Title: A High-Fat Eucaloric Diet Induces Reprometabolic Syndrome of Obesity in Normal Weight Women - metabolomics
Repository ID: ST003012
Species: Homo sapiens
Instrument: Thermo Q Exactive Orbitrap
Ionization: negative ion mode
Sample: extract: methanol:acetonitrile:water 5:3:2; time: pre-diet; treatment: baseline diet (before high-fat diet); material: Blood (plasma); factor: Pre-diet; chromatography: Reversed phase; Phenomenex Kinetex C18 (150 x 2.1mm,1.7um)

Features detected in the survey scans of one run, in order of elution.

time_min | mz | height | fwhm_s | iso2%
2.71 | 281.127 | 7.6e4 | 3 | -
2.71 | 128.024 | 7.4e4 | 1 | -
2.71 | 361.237 | 3.6e5 | 2 | -
2.71 | 69.808 | 2.2e5 | 2 | -
2.71 | 581.456 | 1.9e5 | 2 | -
2.71 | 229.121 | 1.6e5 | 4 | -
2.71 | 176.082 | 1.6e5 | 5 | -
2.71 | 192.077 | 1.6e5 | 4 | -
2.71 | 337.192 | 1.5e5 | 2 | -
2.71 | 179.093 | 1.3e5 | 14 | -
2.71 | 364.211 | 1.2e5 | 2 | -
2.71 | 258.100 | 1.1e5 | 3 | -
2.71 | 203.105 | 1.0e5 | 20 | -
2.71 | 213.078 | 9.9e4 | 16 | -
2.71 | 154.040 | 9.6e4 | 3 | -
2.71 | 238.110 | 9.4e4 | 8 | -
2.71 | 192.089 | 9.3e4 | 3 | -
2.71 | 292.132 | 9.3e4 | 7 | -
2.71 | 231.089 | 9.0e4 | 7 | -
2.71 | 315.210 | 8.1e4 | 1 | -
2.71 | 208.062 | 7.9e4 | 6 | -
2.71 | 168.077 | 7.0e4 | 9 | -
2.72 | 753.626 | 1.8e5 | 2 | -
2.72 | 389.283 | 1.6e5 | 11 | -
2.72 | 445.332 | 1.4e5 | 3 | -
2.72 | 509.362 | 1.3e5 | 26 | -
2.72 | 419.151 | 1.0e5 | 3 | -
2.72 | 389.330 | 1.4e5 | 11 | -
2.72 | 149.054 | 9.6e4 | 12 | -
2.72 | 112.998 | 8.4e4 | 5 | -
2.72 | 451.292 | 5.0e4 | 2 | -
2.74 | 147.055 | 1.1e5 | 28 | -
2.74 | 125.071 | 5.7e4 | 2 | -
2.74 | 492.282 | 5.3e4 | 2 | -
2.74 | 868.601 | 5.3e4 | 3 | -
2.75 | 375.262 | 4.4e4 | 3 | -
2.75 | 106.044 | 1.6e5 | 4 | -
2.76 | 521.390 | 1.2e5 | 12 | -
2.76 | 535.408 | 1.0e5 | 33 | -
2.76 | 205.966 | 8.7e4 | 6 | -
2.76 | 157.086 | 8.4e4 | 11 | -
2.76 | 129.975 | 6.6e4 | 2 | -
2.76 | 537.384 | 6.4e4 | 4 | -
2.76 | 190.109 | 6.3e4 | 2 | -
2.76 | 535.354 | 5.3e4 | 6 | -
2.77 | 362.286 | 5.7e4 | 4 | -
2.78 | 155.045 | 5.2e4 | 3 | -
2.78 | 571.513 | 2.3e5 | 2 | -
2.78 | 614.359 | 1.6e5 | 13 | -
2.78 | 290.116 | 8.0e4 | 11 | -
2.78 | 309.205 | 7.3e4 | 1 | -
2.78 | 595.495 | 6.6e4 | 5 | -
2.78 | 451.292 | 6.0e4 | 2 | -
2.78 | 123.038 | 6.0e4 | 3 | -
2.79 | 536.381 | 1.4e5 | 21 | -
2.79 | 375.274 | 1.4e5 | 4 | -
2.79 | 557.458 | 1.2e5 | 6 | -
2.79 | 256.846 | 1.1e5 | 9 | -
2.79 | 169.061 | 7.3e4 | 2 | -
2.79 | 418.344 | 7.3e4 | 7 | -
2.79 | 481.303 | 6.3e4 | 5 | -
2.80 | 160.934 | 2.1e5 | 11 | -
2.80 | 146.965 | 1.3e5 | 12 | -
2.80 | 161.913 | 1.1e5 | 13 | -
2.80 | 587.340 | 1.0e5 | 24 | -
2.80 | 201.906 | 9.9e4 | 10 | -
2.80 | 389.344 | 8.9e4 | 2 | -
2.80 | 129.975 | 9.0e4 | 3 | -
2.80 | 207.105 | 8.2e4 | 10 | -
2.80 | 777.548 | 7.6e4 | 12 | -
2.80 | 122.032 | 7.6e4 | 9 | -
2.80 | 93.824 | 5.3e4 | 7 | -
2.80 | 174.886 | 4.8e4 | 3 | -
2.81 | 269.249 | 6.6e4 | 11 | -
2.81 | 194.049 | 5.0e4 | 2 | -
2.81 | 186.086 | 5.1e4 | 2 | -
2.82 | 415.307 | 2.7e5 | 3 | -
2.82 | 401.291 | 1.4e5 | 2 | -
2.82 | 146.024 | 7.5e4 | 3 | -
2.82 | 886.554 | 5.6e4 | 3 | -
2.82 | 85.028 | 5.2e4 | 2 | -
2.82 | 84.020 | 6.9e4 | 3 | -
2.82 | 414.305 | 6.7e4 | 5 | -
2.82 | 113.071 | 6.5e4 | 3 | -
2.83 | 184.915 | 9.3e4 | 10 | -
2.83 | 163.098 | 7.2e4 | 9 | -
2.83 | 103.039 | 8.7e4 | 9 | -
2.84 | 216.853 | 3.4e5 | 12 | -
2.84 | 217.854 | 8.8e4 | 10 | -
2.84 | 236.094 | 8.5e4 | 8 | -
2.84 | 185.070 | 6.2e4 | 3 | -
2.84 | 206.076 | 5.3e4 | 6 | -
2.85 | 224.094 | 2.7e5 | 12 | -
2.85 | 106.036 | 2.3e5 | 4 | -
2.85 | 190.062 | 1.3e5 | 17 | -
2.85 | 215.093 | 1.0e5 | 11 | -
2.85 | 263.105 | 1.0e5 | 6 | -
2.85 | 226.092 | 9.6e4 | 4 | -
2.85 | 147.075 | 8.6e4 | 9 | -
2.85 | 258.100 | 8.3e4 | 9 | -
2.85 | 246.100 | 8.3e4 | 15 | -
2.85 | 112.039 | 8.2e4 | 12 | -
2.85 | 137.082 | 7.8e4 | 5 | -
2.85 | 186.041 | 7.7e4 | 4 | -
2.85 | 238.110 | 7.3e4 | 5 | -
2.85 | 189.097 | 7.3e4 | 3 | -
2.85 | 277.096 | 7.0e4 | 3 | -
2.85 | 126.030 | 8.2e4 | 9 | -
2.85 | 123.038 | 5.4e4 | 1 | -
2.86 | 116.923 | 2.6e5 | 10 | -
2.86 | 154.040 | 7.1e4 | 2 | -
2.86 | 669.300 | 6.7e4 | 3 | -
2.87 | 147.055 | 9.6e4 | 2 | -
2.87 | 537.416 | 8.4e4 | 2 | -
2.87 | 235.074 | 7.1e4 | 8 | -
2.87 | 192.088 | 6.5e4 | 3 | -
2.87 | 148.087 | 5.5e4 | 3 | -
2.87 | 876.577 | 7.6e4 | 11 | -
2.87 | 227.069 | 7.2e4 | 9 | -
2.88 | 415.322 | 1.2e5 | 3 | -
2.88 | 121.003 | 7.0e4 | 4 | -
2.88 | 141.029 | 7.0e4 | 4 | -
2.88 | 212.069 | 6.4e4 | 3 | -
2.88 | 209.058 | 6.2e4 | 2 | -
2.88 | 253.096 | 6.0e4 | 2 | -
2.88 | 230.068 | 6.3e4 | 3 | -
2.89 | 688.582 | 1.6e5 | 13 | -
2.89 | 922.491 | 5.6e4 | 3 | -
2.89 | 804.575 | 9.9e4 | 15 | -
2.89 | 134.046 | 7.6e4 | 17 | -
2.89 | 703.598 | 7.5e4 | 1 | -
2.90 | 367.262 | 2.4e5 | 27 | -
2.90 | 378.293 | 1.6e5 | 25 | -
2.90 | 97.328 | 1.2e5 | 34 | -
2.90 | 194.905 | 5.1e4 | 2 | -
2.90 | 392.309 | 3.5e5 | 6 | -
2.90 | 473.385 | 2.4e5 | 7 | -
2.90 | 778.560 | 2.1e5 | 11 | -
2.90 | 467.374 | 1.3e5 | 3 | -
2.90 | 617.483 | 1.0e5 | 46 | -
2.90 | 332.138 | 8.8e4 | 8 | -
2.90 | 405.304 | 7.8e4 | 12 | -
2.90 | 765.557 | 6.7e4 | 3 | -
2.91 | 598.371 | 1.5e5 | 33 | -
2.91 | 341.270 | 1.4e5 | 3 | -
2.91 | 171.138 | 8.4e4 | 6 | -
2.91 | 868.601 | 7.2e4 | 4 | -
2.91 | 595.373 | 7.0e4 | 3 | -
2.92 | 593.374 | 3.6e5 | 11 | -
2.92 | 329.288 | 2.9e5 | 8 | -
2.92 | 551.363 | 1.8e5 | 23 | -
2.92 | 657.336 | 1.1e5 | 14 | -
2.92 | 820.606 | 9.7e4 | 10 | -
2.92 | 267.100 | 8.8e4 | 8 | -
2.92 | 141.066 | 8.0e4 | 9 | -
2.92 | 265.096 | 6.9e4 | 4 | -
2.92 | 403.325 | 2.1e5 | 29 | -
2.92 | 451.326 | 1.6e5 | 4 | -
2.92 | 890.593 | 1.3e5 | 14 | -
2.92 | 392.320 | 1.2e5 | 11 | -
2.92 | 521.389 | 1.1e5 | 5 | -
2.92 | 613.384 | 1.0e5 | 4 | -
2.93 | 728.552 | 1.3e5 | 13 | -
2.93 | 169.061 | 6.9e4 | 4 | -
2.93 | 313.165 | 6.1e4 | 2 | -
2.93 | 534.355 | 3.1e5 | 26 | -
2.93 | 594.376 | 2.2e5 | 14 | -
2.93 | 612.332 | 2.1e5 | 14 | -
2.93 | 779.570 | 1.7e5 | 20 | -
2.93 | 701.537 | 1.4e5 | 12 | -
2.93 | 277.184 | 1.2e5 | 24 | -
2.93 | 298.156 | 1.1e5 | 11 | -
2.93 | 117.931 | 1.0e5 | 34 | -
2.93 | 474.388 | 1.0e5 | 7 | -
2.93 | 671.297 | 9.6e4 | 21 | -
2.93 | 122.032 | 9.1e4 | 2 | -
2.93 | 330.292 | 9.0e4 | 4 | -
2.93 | 752.560 | 9.0e4 | 5 | -
2.93 | 414.305 | 8.9e4 | 3 | -
2.93 | 819.596 | 8.8e4 | 9 | -
2.93 | 761.560 | 8.7e4 | 4 | -
2.94 | 672.353 | 9.8e4 | 11 | -
2.94 | 677.450 | 8.7e4 | 5 | -
2.94 | 795.575 | 8.4e4 | 5 | -
2.94 | 227.069 | 8.3e4 | 2 | -
2.94 | 744.556 | 1.4e5 | 14 | -
2.95 | 242.176 | 2.2e5 | 6 | -
2.95 | 614.564 | 1.0e5 | 2 | -
2.95 | 367.358 | 1.1e5 | 5 | -
2.96 | 417.341 | 4.0e5 | 17 | -
2.96 | 323.221 | 3.8e5 | 3 | -
2.96 | 326.188 | 2.8e5 | 20 | -
2.96 | 495.317 | 2.2e5 | 2 | -
2.96 | 256.222 | 2.1e5 | 2 | -
2.96 | 374.282 | 2.0e5 | 2 | -
2.96 | 794.572 | 2.0e5 | 15 | -
2.96 | 65.171 | 2.0e5 | 2 | -
2.96 | 353.281 | 1.8e5 | 1 | -
2.96 | 194.049 | 1.8e5 | 9 | -
2.96 | 65.059 | 1.8e5 | 4 | -
2.96 | 151.050 | 1.4e5 | 14 | -
2.96 | 789.593 | 1.3e5 | 2 | -
2.96 | 179.093 | 1.2e5 | 25 | -
2.96 | 861.550 | 1.1e5 | 24 | -
2.96 | 101.023 | 9.5e4 | 2 | -
2.96 | 395.151 | 8.8e4 | 1 | -
2.96 | 284.127 | 8.2e4 | 4 | -
2.96 | 228.089 | 3.1e5 | 3 | -
2.96 | 663.507 | 2.1e5 | 3 | -
2.96 | 253.096 | 1.4e5 | 4 | -
2.96 | 339.266 | 1.2e5 | 4 | -
2.96 | 178.073 | 1.2e5 | 12 | -
2.96 | 296.127 | 1.1e5 | 10 | -
2.96 | 887.560 | 1.1e5 | 5 | -
2.96 | 133.943 | 8.8e4 | 8 | -
2.96 | 102.008 | 6.7e4 | 3 | -
2.97 | 89.013 | 3.1e5 | 12 | -
2.97 | 94.003 | 2.5e5 | 5 | -
2.97 | 151.061 | 2.1e5 | 13 | -
2.97 | 189.089 | 1.9e5 | 10 | -
2.97 | 162.086 | 1.0e5 | 19 | -
2.97 | 264.101 | 4.2e5 | 3 | -
2.97 | 66.008 | 4.2e5 | 5 | -
2.97 | 240.100 | 4.0e5 | 3 | -
2.97 | 134.054 | 4.0e5 | 3 | -
2.97 | 229.084 | 3.7e5 | 3 | -
2.97 | 133.059 | 3.7e5 | 3 | -
2.97 | 215.105 | 3.5e5 | 12 | -
2.97 | 191.093 | 3.5e5 | 12 | -
2.97 | 214.109 | 3.2e5 | 5 | -
2.97 | 254.116 | 3.0e5 | 3 | -
2.97 | 176.093 | 2.8e5 | 12 | -
2.97 | 238.084 | 2.8e5 | 4 | -
2.97 | 280.132 | 2.8e5 | 3 | -
2.97 | 173.057 | 2.7e5 | 2 | -
2.97 | 230.105 | 2.6e5 | 21 | -
2.97 | 226.109 | 2.6e5 | 5 | -
2.97 | 195.067 | 2.6e5 | 2 | -
2.97 | 203.093 | 2.4e5 | 5 | -
2.97 | 202.109 | 2.3e5 | 3 | -
2.97 | 241.121 | 2.3e5 | 6 | -
2.97 | 257.115 | 2.3e5 | 3 | -
2.97 | 293.127 | 2.3e5 | 8 | -
2.97 | 249.089 | 2.2e5 | 4 | -
2.97 | 291.111 | 2.2e5 | 2 | -
2.97 | 179.057 | 2.2e5 | 14 | -
2.97 | 229.121 | 2.0e5 | 3 | -
2.97 | 307.143 | 1.9e5 | 2 | -
2.97 | 193.072 | 1.9e5 | 19 | -
2.97 | 282.111 | 1.9e5 | 3 | -
2.97 | 154.061 | 1.8e5 | 8 | -
2.97 | 217.084 | 1.8e5 | 4 | -
2.97 | 242.105 | 1.8e5 | 3 | -
2.97 | 215.068 | 1.7e5 | 4 | -
2.97 | 268.095 | 1.7e5 | 3 | -
2.97 | 129.045 | 1.6e5 | 9 | -
2.97 | 232.084 | 1.5e5 | 6 | -
2.97 | 218.068 | 1.5e5 | 5 | -
2.97 | 199.062 | 1.4e5 | 10 | -
2.97 | 270.111 | 1.3e5 | 3 | -
2.97 | 144.043 | 1.3e5 | 3 | -
2.97 | 230.068 | 1.3e5 | 9 | -
2.97 | 245.116 | 1.3e5 | 4 | -
2.97 | 189.041 | 1.3e5 | 6 | -
2.97 | 84.019 | 1.3e5 | 14 | -
2.97 | 269.116 | 1.3e5 | 18 | -
2.97 | 108.032 | 1.3e5 | 4 | -
2.97 | 244.084 | 1.2e5 | 12 | -
2.97 | 217.073 | 1.2e5 | 18 | -
2.97 | 263.105 | 1.2e5 | 4 | -
2.97 | 213.078 | 1.1e5 | 3 | -
2.97 | 265.096 | 1.1e5 | 7 | -
2.97 | 203.104 | 1.1e5 | 7 | -
2.97 | 265.121 | 1.1e5 | 5 | -
2.97 | 246.099 | 1.0e5 | 2 | -
2.97 | 415.308 | 1.0e5 | 3 | -
2.97 | 141.029 | 9.7e4 | 4 | -
2.97 | 256.095 | 9.2e4 | 5 | -
2.97 | 303.111 | 9.0e4 | 2 | -
2.98 | 94.040 | 2.8e5 | 6 | -
2.98 | 559.471 | 2.8e5 | 3 | -
2.98 | 231.100 | 1.4e5 | 11 | -
2.98 | 176.046 | 1.4e5 | 15 | -
2.99 | 400.297 | 2.1e5 | 2 | -
2.99 | 379.297 | 1.9e5 | 2 | -
2.99 | 68.062 | 1.8e5 | 1 | -
2.99 | 268.132 | 1.7e5 | 3 | -
2.99 | 120.043 | 1.5e5 | 4 | -
2.99 | 365.281 | 1.1e5 | 3 | -
2.99 | 309.175 | 1.1e5 | 10 | -
2.99 | 313.079 | 1.0e5 | 3 | -
2.99 | 393.313 | 9.8e4 | 4 | -
2.99 | 294.111 | 9.8e4 | 3 | -
2.99 | 299.259 | 8.5e4 | 4 | -
2.99 | 84.008 | 2.9e5 | 15 | -
2.99 | 282.236 | 2.7e5 | 2 | -
2.99 | 341.270 | 2.3e5 | 2 | -
2.99 | 700.530 | 2.2e5 | 12 | -
2.99 | 131.009 | 1.9e5 | 4 | -
2.99 | 340.204 | 1.5e5 | 12 | -
2.99 | 116.961 | 1.0e5 | 38 | -
2.99 | 639.576 | 1.0e5 | 2 | -
2.99 | 159.941 | 8.0e4 | 3 | -
3.00 | 265.148 | 4.2e5 | 27 | -
3.00 | 521.334 | 3.4e5 | 2 | -
3.00 | 312.172 | 2.8e5 | 31 | -
3.00 | 689.522 | 2.7e5 | 3 | -
3.00 | 317.226 | 2.6e5 | 2 | -
3.00 | 443.357 | 2.2e5 | 2 | -
3.00 | 67.950 | 2.1e5 | 3 | -
3.00 | 381.174 | 1.7e5 | 1 | -
3.00 | 815.609 | 1.3e5 | 2 | -
3.00 | 293.180 | 1.2e5 | 26 | -
3.00 | 343.267 | 1.1e5 | 2 | -
3.00 | 124.998 | 8.5e4 | 6 | -
3.00 | 70.563 | 8.3e4 | 2 | -
3.00 | 795.574 | 7.8e4 | 3 | -
3.00 | 924.832 | 8.6e4 | 2 | -
3.01 | 185.027 | 1.1e5 | 24 | -
3.01 | 116.893 | 1.0e5 | 13 | -
3.01 | 313.165 | 6.8e4 | 2 | -
3.01 | 180.033 | 3.4e5 | 30 | -
3.01 | 793.580 | 1.4e5 | 7 | -
3.01 | 778.560 | 1.2e5 | 14 | -
3.01 | 804.576 | 8.4e4 | 13 | -
3.02 | 890.593 | 1.3e5 | 10 | -
3.02 | 253.096 | 1.1e5 | 3 | -
3.02 | 309.122 | 9.4e4 | 3 | -
3.02 | 887.559 | 8.2e4 | 7 | -
3.02 | 613.329 | 7.6e4 | 6 | -
3.03 | 853.579 | 8.2e4 | 8 | -
3.03 | 362.286 | 2.0e5 | 22 | -
3.03 | 91.002 | 1.0e5 | 39 | -
3.04 | 251.105 | 3.5e5 | 8 | -
3.04 | 135.944 | 3.0e5 | 50 | -
3.04 | 612.386 | 2.5e5 | 13 | -
3.04 | 671.351 | 2.3e5 | 14 | -
3.04 | 195.067 | 1.6e5 | 8 | -
3.04 | 818.591 | 1.5e5 | 10 | -
3.04 | 290.116 | 1.2e5 | 7 | -
3.04 | 267.100 | 1.2e5 | 20 | -
3.04 | 239.068 | 1.2e5 | 4 | -
3.04 | 206.076 | 1.2e5 | 34 | -
3.04 | 319.143 | 1.1e5 | 6 | -
3.04 | 199.098 | 1.0e5 | 13 | -
3.04 | 375.319 | 1.0e5 | 16 | -
3.04 | 277.096 | 9.7e4 | 8 | -
3.04 | 780.574 | 9.5e4 | 15 | -
3.04 | 262.085 | 9.3e4 | 2 | -
3.04 | 898.492 | 8.5e4 | 17 | -
3.04 | 258.100 | 7.1e4 | 3 | -
3.04 | 207.088 | 6.8e4 | 4 | -
3.04 | 785.671 | 1.2e5 | 33 | -
3.04 | 657.336 | 1.2e5 | 20 | -
3.04 | 292.132 | 1.0e5 | 13 | -
3.04 | 263.105 | 9.4e4 | 7 | -
3.04 | 176.065 | 7.1e4 | 2 | -
3.05 | 124.014 | 3.8e5 | 1 | -
3.05 | 163.025 | 1.2e5 | 7 | -
3.05 | 162.041 | 1.2e5 | 5 | -
3.05 | 76.986 | 8.3e4 | 3 | -
3.05 | 203.068 | 7.5e4 | 13 | -
3.05 | 267.233 | 1.0e5 | 3 | -
3.06 | 112.050 | 1.6e5 | 2 | -
3.06 | 365.219 | 1.2e5 | 16 | -
3.06 | 137.082 | 7.9e4 | 2 | -
3.06 | 215.093 | 7.8e4 | 6 | -
3.06 | 100.925 | 7.3e4 | 7 | -
3.08 | 155.001 | 3.8e5 | 30 | -
3.08 | 127.000 | 3.7e5 | 15 | -
3.08 | 248.080 | 1.4e5 | 21 | -
3.08 | 580.361 | 1.1e5 | 22 | -
3.08 | 351.203 | 8.5e4 | 9 | -
3.08 | 171.102 | 6.7e4 | 3 | -
3.08 | 671.297 | 5.5e4 | 2 | -
3.08 | 116.932 | 3.9e5 | 1 | -
3.08 | 701.595 | 3.5e5 | 17 | -
3.08 | 687.579 | 2.3e5 | 18 | -
3.08 | 389.336 | 2.0e5 | 9 | -
3.08 | 116.934 | 1.8e5 | 7 | -
3.08 | 451.325 | 1.8e5 | 6 | -
3.08 | 375.269 | 1.2e5 | 13 | -
3.08 | 94.979 | 9.7e4 | 31 | -
3.08 | 116.936 | 8.2e4 | 7 | -
3.08 | 97.328 | 8.0e4 | 13 | -
3.08 | 313.165 | 7.4e4 | 3 | -
3.08 | 819.595 | 6.5e4 | 2 | -
3.09 | 133.943 | 1.3e5 | 9 | -
3.09 | 389.276 | 1.0e5 | 9 | -
3.09 | 139.061 | 9.7e4 | 9 | -
3.09 | 206.068 | 9.5e4 | 8 | -
3.09 | 154.040 | 9.4e4 | 7 | -
3.09 | 94.028 | 9.4e4 | 16 | -
3.09 | 117.027 | 8.6e4 | 2 | -
3.09 | 224.069 | 8.1e4 | 3 | -
3.09 | 213.097 | 7.9e4 | 8 | -
3.09 | 96.019 | 7.2e4 | 3 | -
3.09 | 320.138 | 7.1e4 | 2 | -
3.09 | 229.121 | 1.0e5 | 7 | -
3.09 | 341.270 | 1.0e5 | 3 | -
